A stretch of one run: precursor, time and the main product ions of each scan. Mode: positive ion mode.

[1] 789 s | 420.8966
m/z = 52.040; rel = 17
m/z = 127.040; rel = 13
m/z = 134.117; rel = 15
m/z = 135.055; rel = 17
m/z = 158.964; rel = 48
m/z = 163.116; rel = 14
m/z = 177.086; rel = 14
m/z = 205.163; rel = 13
m/z = 216.921; rel = 54
m/z = 218.918; rel = 16
m/z = 226.949; rel = 41
m/z = 230.116; rel = 13
m/z = 249.188; rel = 13
m/z = 264.108; rel = 17
m/z = 293.093; rel = 13
m/z = 331.199; rel = 14
m/z = 334.234; rel = 13
m/z = 349.197; rel = 12
m/z = 350.161; rel = 13
m/z = 351.141; rel = 12
m/z = 361.267; rel = 12
m/z = 363.139; rel = 14
m/z = 377.126; rel = 12
m/z = 399.900; rel = 13
m/z = 418.761; rel = 24
m/z = 419.236; rel = 31
m/z = 419.277; rel = 100
m/z = 419.339; rel = 28

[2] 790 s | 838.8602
m/z = 158.964; rel = 14
m/z = 159.969; rel = 4
m/z = 202.758; rel = 3
m/z = 226.951; rel = 72
m/z = 227.957; rel = 5
m/z = 228.964; rel = 4
m/z = 294.940; rel = 20
m/z = 307.155; rel = 4
m/z = 321.077; rel = 4
m/z = 335.129; rel = 4
m/z = 336.219; rel = 4
m/z = 354.886; rel = 6
m/z = 362.927; rel = 81
m/z = 363.922; rel = 5
m/z = 364.929; rel = 9
m/z = 399.214; rel = 3
m/z = 413.323; rel = 3
m/z = 430.775; rel = 5
m/z = 430.913; rel = 100
m/z = 431.915; rel = 11
m/z = 432.926; rel = 3
m/z = 498.897; rel = 24
m/z = 499.894; rel = 4
m/z = 543.977; rel = 4
m/z = 566.881; rel = 10
m/z = 634.872; rel = 7
m/z = 702.861; rel = 9
m/z = 778.824; rel = 3

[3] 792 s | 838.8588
m/z = 173.075; rel = 5
m/z = 175.161; rel = 5
m/z = 182.202; rel = 5
m/z = 218.930; rel = 4
m/z = 226.951; rel = 59
m/z = 226.978; rel = 9
m/z = 251.173; rel = 5
m/z = 287.183; rel = 5
m/z = 294.939; rel = 22
m/z = 303.019; rel = 6
m/z = 362.925; rel = 65
m/z = 366.285; rel = 5
m/z = 403.185; rel = 5
m/z = 430.075; rel = 4
m/z = 430.917; rel = 100
m/z = 431.158; rel = 5
m/z = 431.921; rel = 10
m/z = 447.737; rel = 5
m/z = 498.900; rel = 31
m/z = 498.979; rel = 5
m/z = 499.820; rel = 5
m/z = 566.895; rel = 6
m/z = 567.907; rel = 5
m/z = 612.842; rel = 5
m/z = 634.892; rel = 6
m/z = 650.849; rel = 4
m/z = 702.863; rel = 13
m/z = 770.841; rel = 7

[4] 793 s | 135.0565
m/z = 106.065; rel = 17
m/z = 120.081; rel = 18
m/z = 121.089; rel = 100
m/z = 122.092; rel = 17
m/z = 133.076; rel = 6

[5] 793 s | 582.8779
m/z = 106.951; rel = 18
m/z = 151.148; rel = 21
m/z = 158.966; rel = 43
m/z = 169.088; rel = 19
m/z = 172.108; rel = 29
m/z = 174.938; rel = 37
m/z = 226.954; rel = 68
m/z = 232.153; rel = 20
m/z = 238.909; rel = 21
m/z = 242.761; rel = 19
m/z = 242.894; rel = 19
m/z = 242.929; rel = 100
m/z = 244.922; rel = 19
m/z = 317.217; rel = 21
m/z = 318.015; rel = 27
m/z = 319.195; rel = 27
m/z = 332.200; rel = 23
m/z = 352.896; rel = 19
m/z = 373.186; rel = 21
m/z = 378.901; rel = 22
m/z = 380.896; rel = 29
m/z = 392.213; rel = 22
m/z = 451.253; rel = 22
m/z = 525.306; rel = 25
m/z = 580.282; rel = 19
m/z = 580.374; rel = 20
m/z = 581.315; rel = 41
m/z = 581.361; rel = 20

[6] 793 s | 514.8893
m/z = 88.122; rel = 40
m/z = 106.950; rel = 45
m/z = 126.062; rel = 40
m/z = 137.056; rel = 44
m/z = 137.112; rel = 42
m/z = 158.958; rel = 39
m/z = 174.939; rel = 78
m/z = 175.939; rel = 39
m/z = 176.933; rel = 47
m/z = 179.044; rel = 47
m/z = 226.119; rel = 42
m/z = 237.079; rel = 45
m/z = 240.904; rel = 41
m/z = 262.145; rel = 40
m/z = 262.877; rel = 41
m/z = 272.904; rel = 50
m/z = 333.206; rel = 47
m/z = 348.874; rel = 45
m/z = 359.198; rel = 40
m/z = 370.895; rel = 52
m/z = 375.258; rel = 38
m/z = 379.212; rel = 43
m/z = 380.791; rel = 38
m/z = 390.732; rel = 40
m/z = 399.252; rel = 44
m/z = 426.790; rel = 38
m/z = 446.825; rel = 43
m/z = 451.253; rel = 100

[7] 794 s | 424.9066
m/z = 61.925; rel = 26
m/z = 98.984; rel = 25
m/z = 127.150; rel = 20
m/z = 153.082; rel = 18
m/z = 155.014; rel = 41
m/z = 203.104; rel = 22
m/z = 219.022; rel = 20
m/z = 220.935; rel = 100
m/z = 221.936; rel = 18
m/z = 226.969; rel = 20
m/z = 238.949; rel = 21
m/z = 247.080; rel = 19
m/z = 248.895; rel = 18
m/z = 263.125; rel = 18
m/z = 288.142; rel = 21
m/z = 288.920; rel = 79
m/z = 289.919; rel = 18
m/z = 295.154; rel = 22
m/z = 314.860; rel = 24
m/z = 336.169; rel = 19
m/z = 351.181; rel = 20
m/z = 360.836; rel = 20
m/z = 361.233; rel = 24
m/z = 363.257; rel = 19
m/z = 378.266; rel = 24
m/z = 386.826; rel = 19
m/z = 413.235; rel = 22
m/z = 423.284; rel = 20

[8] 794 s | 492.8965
m/z = 158.962; rel = 21
m/z = 183.098; rel = 10
m/z = 209.992; rel = 13
m/z = 220.937; rel = 32
m/z = 226.958; rel = 15
m/z = 282.926; rel = 16
m/z = 288.921; rel = 100
m/z = 290.892; rel = 11
m/z = 299.854; rel = 12
m/z = 308.193; rel = 13
m/z = 308.867; rel = 18
m/z = 312.861; rel = 13
m/z = 333.202; rel = 12
m/z = 346.887; rel = 11
m/z = 353.090; rel = 13
m/z = 367.151; rel = 12
m/z = 379.785; rel = 12
m/z = 397.047; rel = 11
m/z = 398.981; rel = 11
m/z = 406.173; rel = 13
m/z = 425.786; rel = 11
m/z = 471.235; rel = 11
m/z = 475.239; rel = 11
m/z = 481.268; rel = 22
m/z = 486.882; rel = 11
m/z = 490.379; rel = 12
m/z = 491.303; rel = 12
m/z = 491.376; rel = 12

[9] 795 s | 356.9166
m/z = 142.083; rel = 37
m/z = 147.998; rel = 37
m/z = 169.165; rel = 35
m/z = 185.110; rel = 41
m/z = 187.051; rel = 36
m/z = 191.187; rel = 28
m/z = 209.078; rel = 29
m/z = 218.050; rel = 40
m/z = 220.934; rel = 100
m/z = 221.930; rel = 28
m/z = 238.936; rel = 41
m/z = 267.167; rel = 42
m/z = 279.978; rel = 31
m/z = 282.913; rel = 37
m/z = 288.926; rel = 58
m/z = 290.862; rel = 32
m/z = 291.181; rel = 40
m/z = 293.249; rel = 41
m/z = 295.089; rel = 32
m/z = 297.175; rel = 29
m/z = 300.754; rel = 39
m/z = 313.146; rel = 33
m/z = 317.915; rel = 29
m/z = 327.144; rel = 40
m/z = 328.261; rel = 29
m/z = 354.250; rel = 29
m/z = 355.289; rel = 34
m/z = 355.334; rel = 33

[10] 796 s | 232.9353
m/z = 96.924; rel = 28
m/z = 102.956; rel = 22
m/z = 112.909; rel = 42
m/z = 113.099; rel = 6
m/z = 115.908; rel = 20
m/z = 119.091; rel = 14
m/z = 134.944; rel = 39
m/z = 140.918; rel = 68
m/z = 148.945; rel = 30
m/z = 157.075; rel = 39
m/z = 158.886; rel = 22
m/z = 158.929; rel = 100
m/z = 161.114; rel = 38
m/z = 165.996; rel = 29
m/z = 169.017; rel = 27
m/z = 174.926; rel = 32
m/z = 175.912; rel = 29
m/z = 176.795; rel = 28
m/z = 176.914; rel = 23
m/z = 176.938; rel = 21
m/z = 179.105; rel = 23
m/z = 181.966; rel = 17
m/z = 186.920; rel = 25
m/z = 192.864; rel = 14
m/z = 194.950; rel = 31
m/z = 214.917; rel = 20
m/z = 220.748; rel = 17
m/z = 221.944; rel = 11

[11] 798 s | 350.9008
m/z = 145.971; rel = 34
m/z = 173.013; rel = 25
m/z = 205.123; rel = 37
m/z = 214.913; rel = 100
m/z = 215.081; rel = 34
m/z = 220.943; rel = 32
m/z = 232.925; rel = 32
m/z = 239.925; rel = 25
m/z = 250.941; rel = 30
m/z = 264.898; rel = 51
m/z = 264.920; rel = 28
m/z = 265.176; rel = 27
m/z = 267.066; rel = 29
m/z = 280.081; rel = 27
m/z = 284.113; rel = 28
m/z = 286.971; rel = 37
m/z = 289.032; rel = 30
m/z = 289.922; rel = 37
m/z = 290.336; rel = 31
m/z = 291.908; rel = 30
m/z = 298.907; rel = 30
m/z = 299.086; rel = 30
m/z = 311.093; rel = 26
m/z = 319.948; rel = 30
m/z = 348.185; rel = 28
m/z = 348.910; rel = 28
m/z = 349.049; rel = 27
m/z = 349.185; rel = 80

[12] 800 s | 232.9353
m/z = 92.904; rel = 25
m/z = 106.062; rel = 32
m/z = 112.991; rel = 29
m/z = 116.944; rel = 35
m/z = 120.085; rel = 36
m/z = 121.084; rel = 34
m/z = 132.896; rel = 24
m/z = 134.944; rel = 31
m/z = 140.918; rel = 100
m/z = 155.875; rel = 32
m/z = 157.896; rel = 24
m/z = 158.928; rel = 29
m/z = 160.917; rel = 28
m/z = 160.962; rel = 24
m/z = 161.058; rel = 30
m/z = 161.916; rel = 28
m/z = 176.938; rel = 51
m/z = 178.918; rel = 34
m/z = 191.000; rel = 26
m/z = 194.906; rel = 24
m/z = 194.942; rel = 21
m/z = 196.900; rel = 24
m/z = 200.906; rel = 32
m/z = 216.888; rel = 27
m/z = 218.877; rel = 17
m/z = 219.107; rel = 30
m/z = 228.946; rel = 40
m/z = 231.101; rel = 30

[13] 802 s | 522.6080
m/z = 137.060; rel = 67
m/z = 140.137; rel = 57
m/z = 168.957; rel = 57
m/z = 181.043; rel = 63
m/z = 214.908; rel = 54
m/z = 215.124; rel = 52
m/z = 218.947; rel = 60
m/z = 231.137; rel = 56
m/z = 278.221; rel = 63
m/z = 290.138; rel = 60
m/z = 335.151; rel = 76
m/z = 350.219; rel = 62
m/z = 378.904; rel = 68
m/z = 384.109; rel = 92
m/z = 390.781; rel = 67
m/z = 392.936; rel = 75
m/z = 395.786; rel = 92
m/z = 398.221; rel = 76
m/z = 410.475; rel = 65
m/z = 413.833; rel = 65
m/z = 423.357; rel = 78
m/z = 426.791; rel = 65
m/z = 429.654; rel = 89
m/z = 435.113; rel = 54
m/z = 441.280; rel = 56
m/z = 477.265; rel = 100
m/z = 479.208; rel = 67
m/z = 480.245; rel = 63

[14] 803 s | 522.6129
m/z = 150.969; rel = 77
m/z = 168.955; rel = 94
m/z = 223.001; rel = 55
m/z = 223.096; rel = 52
m/z = 227.121; rel = 52
m/z = 290.145; rel = 71
m/z = 314.856; rel = 53
m/z = 322.877; rel = 53
m/z = 344.754; rel = 66
m/z = 354.815; rel = 52
m/z = 363.005; rel = 53
m/z = 367.207; rel = 55
m/z = 369.128; rel = 53
m/z = 371.779; rel = 50
m/z = 392.352; rel = 55
m/z = 393.224; rel = 50
m/z = 416.810; rel = 63
m/z = 417.851; rel = 65
m/z = 445.784; rel = 100
m/z = 453.936; rel = 68
m/z = 458.305; rel = 65
m/z = 463.248; rel = 82
m/z = 473.985; rel = 52
m/z = 486.270; rel = 50
m/z = 505.231; rel = 53
m/z = 512.266; rel = 50
m/z = 515.291; rel = 50
m/z = 519.249; rel = 68

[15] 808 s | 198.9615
m/z = 101.950; rel = 31
m/z = 108.854; rel = 28
m/z = 112.955; rel = 29
m/z = 117.933; rel = 35
m/z = 120.952; rel = 89
m/z = 122.950; rel = 46
m/z = 125.005; rel = 40
m/z = 125.941; rel = 42
m/z = 126.030; rel = 44
m/z = 128.943; rel = 35
m/z = 128.974; rel = 36
m/z = 131.090; rel = 42
m/z = 132.935; rel = 44
m/z = 137.028; rel = 20
m/z = 138.949; rel = 96
m/z = 138.964; rel = 71
m/z = 139.951; rel = 25
m/z = 140.960; rel = 37
m/z = 150.959; rel = 33
m/z = 151.111; rel = 33
m/z = 156.967; rel = 92
m/z = 158.971; rel = 100
m/z = 168.965; rel = 40
m/z = 170.968; rel = 44
m/z = 174.977; rel = 68
m/z = 183.907; rel = 38
m/z = 184.936; rel = 42
m/z = 194.992; rel = 32

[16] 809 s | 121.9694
m/z = 105.064; rel = 100
m/z = 107.071; rel = 90

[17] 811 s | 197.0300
m/z = 97.002; rel = 49
m/z = 106.993; rel = 47
m/z = 108.047; rel = 16
m/z = 116.980; rel = 38
m/z = 120.952; rel = 93
m/z = 122.945; rel = 65
m/z = 129.040; rel = 52
m/z = 134.941; rel = 49
m/z = 135.943; rel = 47
m/z = 138.926; rel = 35
m/z = 138.949; rel = 46
m/z = 139.958; rel = 43
m/z = 140.963; rel = 39
m/z = 156.958; rel = 93
m/z = 158.961; rel = 47
m/z = 158.979; rel = 65
m/z = 159.059; rel = 13
m/z = 160.914; rel = 21
m/z = 169.888; rel = 36
m/z = 172.942; rel = 36
m/z = 174.900; rel = 35
m/z = 174.972; rel = 100
m/z = 174.992; rel = 45
m/z = 176.976; rel = 43

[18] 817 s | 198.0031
m/z = 96.939; rel = 41
m/z = 99.973; rel = 27
m/z = 106.989; rel = 42
m/z = 112.955; rel = 30
m/z = 115.938; rel = 27
m/z = 116.928; rel = 35
m/z = 120.953; rel = 52
m/z = 122.008; rel = 14
m/z = 122.945; rel = 74
m/z = 135.949; rel = 30
m/z = 136.932; rel = 24
m/z = 138.948; rel = 79
m/z = 138.963; rel = 61
m/z = 139.006; rel = 21
m/z = 140.961; rel = 90
m/z = 150.954; rel = 39
m/z = 156.968; rel = 96
m/z = 157.959; rel = 28
m/z = 158.972; rel = 33
m/z = 159.200; rel = 16
m/z = 168.071; rel = 26
m/z = 168.968; rel = 30
m/z = 169.074; rel = 29
m/z = 174.972; rel = 100
m/z = 176.983; rel = 31
m/z = 178.902; rel = 21
m/z = 181.923; rel = 26
m/z = 194.984; rel = 10

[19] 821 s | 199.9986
m/z = 105.948; rel = 37
m/z = 106.990; rel = 40
m/z = 112.939; rel = 28
m/z = 116.937; rel = 42
m/z = 118.930; rel = 28
m/z = 120.955; rel = 55
m/z = 122.962; rel = 33
m/z = 125.000; rel = 35
m/z = 128.950; rel = 31
m/z = 135.956; rel = 36
m/z = 138.956; rel = 46
m/z = 139.951; rel = 28
m/z = 140.954; rel = 42
m/z = 140.979; rel = 23
m/z = 142.957; rel = 35
m/z = 156.962; rel = 82
m/z = 156.981; rel = 38
m/z = 158.954; rel = 34
m/z = 158.974; rel = 35
m/z = 168.919; rel = 23
m/z = 168.966; rel = 24
m/z = 171.101; rel = 27
m/z = 174.973; rel = 100
m/z = 175.005; rel = 28
m/z = 175.965; rel = 24
m/z = 176.973; rel = 32
m/z = 178.977; rel = 34
m/z = 192.982; rel = 24

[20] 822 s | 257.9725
m/z = 101.956; rel = 30
m/z = 123.087; rel = 35
m/z = 136.923; rel = 39
m/z = 149.922; rel = 45
m/z = 151.001; rel = 24
m/z = 154.929; rel = 54
m/z = 165.983; rel = 33
m/z = 172.947; rel = 45
m/z = 174.981; rel = 30
m/z = 177.948; rel = 31
m/z = 180.888; rel = 27
m/z = 186.143; rel = 31
m/z = 194.920; rel = 44
m/z = 195.949; rel = 35
m/z = 198.930; rel = 35
m/z = 200.928; rel = 41
m/z = 201.180; rel = 29
m/z = 205.933; rel = 37
m/z = 208.943; rel = 35
m/z = 216.931; rel = 100
m/z = 218.936; rel = 46
m/z = 228.997; rel = 34
m/z = 233.960; rel = 45
m/z = 234.932; rel = 29
m/z = 237.949; rel = 31
m/z = 252.845; rel = 30
m/z = 252.943; rel = 30
m/z = 254.954; rel = 30

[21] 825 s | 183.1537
m/z = 98.962; rel = 100
m/z = 100.932; rel = 23
m/z = 101.951; rel = 31
m/z = 104.964; rel = 31
m/z = 116.926; rel = 31
m/z = 120.957; rel = 43
m/z = 121.948; rel = 23
m/z = 123.153; rel = 32
m/z = 125.890; rel = 43
m/z = 126.973; rel = 33
m/z = 148.961; rel = 13
m/z = 154.991; rel = 43
m/z = 164.001; rel = 27
m/z = 174.855; rel = 22
m/z = 174.976; rel = 39
m/z = 176.977; rel = 23

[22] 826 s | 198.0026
m/z = 67.975; rel = 21
m/z = 87.942; rel = 30
m/z = 92.885; rel = 19
m/z = 101.952; rel = 15
m/z = 106.946; rel = 36
m/z = 113.939; rel = 16
m/z = 116.974; rel = 21
m/z = 117.025; rel = 8
m/z = 117.940; rel = 20
m/z = 120.952; rel = 68
m/z = 121.955; rel = 18
m/z = 122.946; rel = 39
m/z = 122.981; rel = 21
m/z = 134.940; rel = 22
m/z = 134.985; rel = 32
m/z = 138.957; rel = 100
m/z = 138.996; rel = 18
m/z = 139.154; rel = 6
m/z = 140.970; rel = 22
m/z = 145.959; rel = 20
m/z = 152.954; rel = 28
m/z = 156.925; rel = 9
m/z = 156.964; rel = 73
m/z = 158.973; rel = 15
m/z = 168.976; rel = 15
m/z = 174.973; rel = 79
m/z = 176.974; rel = 20

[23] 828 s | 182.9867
m/z = 96.933; rel = 39
m/z = 97.968; rel = 45
m/z = 98.964; rel = 31
m/z = 100.942; rel = 27
m/z = 101.950; rel = 33
m/z = 107.088; rel = 40
m/z = 111.946; rel = 27
m/z = 113.958; rel = 38
m/z = 114.954; rel = 52
m/z = 115.059; rel = 35
m/z = 116.954; rel = 52
m/z = 116.972; rel = 100
m/z = 122.023; rel = 46
m/z = 124.978; rel = 49
m/z = 126.970; rel = 60
m/z = 131.968; rel = 35
m/z = 132.978; rel = 13
m/z = 134.941; rel = 44
m/z = 139.988; rel = 39
m/z = 142.985; rel = 44
m/z = 143.960; rel = 23
m/z = 152.946; rel = 28
m/z = 158.913; rel = 28
m/z = 158.966; rel = 31
m/z = 164.070; rel = 40
m/z = 176.996; rel = 44

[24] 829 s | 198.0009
m/z = 106.989; rel = 19
m/z = 116.937; rel = 13
m/z = 116.973; rel = 21
m/z = 120.955; rel = 48
m/z = 121.955; rel = 23
m/z = 122.946; rel = 21
m/z = 125.007; rel = 19
m/z = 131.083; rel = 18
m/z = 131.950; rel = 14
m/z = 134.936; rel = 20
m/z = 138.955; rel = 22
m/z = 138.962; rel = 100
m/z = 147.074; rel = 16
m/z = 149.902; rel = 16
m/z = 154.929; rel = 15
m/z = 156.912; rel = 30
m/z = 156.961; rel = 42
m/z = 157.974; rel = 15
m/z = 158.970; rel = 39
m/z = 163.953; rel = 23
m/z = 170.968; rel = 15
m/z = 174.972; rel = 80
m/z = 175.970; rel = 20
m/z = 176.982; rel = 19
m/z = 192.996; rel = 9
m/z = 194.905; rel = 22

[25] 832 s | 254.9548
m/z = 101.950; rel = 16
m/z = 115.970; rel = 14
m/z = 122.968; rel = 18
m/z = 135.970; rel = 14
m/z = 144.173; rel = 19
m/z = 146.954; rel = 19
m/z = 150.966; rel = 29
m/z = 152.966; rel = 11
m/z = 163.905; rel = 20
m/z = 165.901; rel = 38
m/z = 171.930; rel = 21
m/z = 175.935; rel = 21
m/z = 177.913; rel = 24
m/z = 180.950; rel = 32
m/z = 184.931; rel = 21
m/z = 186.936; rel = 25
m/z = 193.919; rel = 25
m/z = 198.925; rel = 24
m/z = 210.083; rel = 21
m/z = 216.935; rel = 22
m/z = 231.049; rel = 5
m/z = 234.947; rel = 100
m/z = 235.756; rel = 13
m/z = 235.943; rel = 13
m/z = 236.891; rel = 5
m/z = 252.949; rel = 19

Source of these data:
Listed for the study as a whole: Acropora, Porites
Mass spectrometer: maXis
Transect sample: C
Extract: 70% methanol
Method: maXis qTOF positive mode
Material: coral or algae tissue disc
Setting: Flint island
Dataset: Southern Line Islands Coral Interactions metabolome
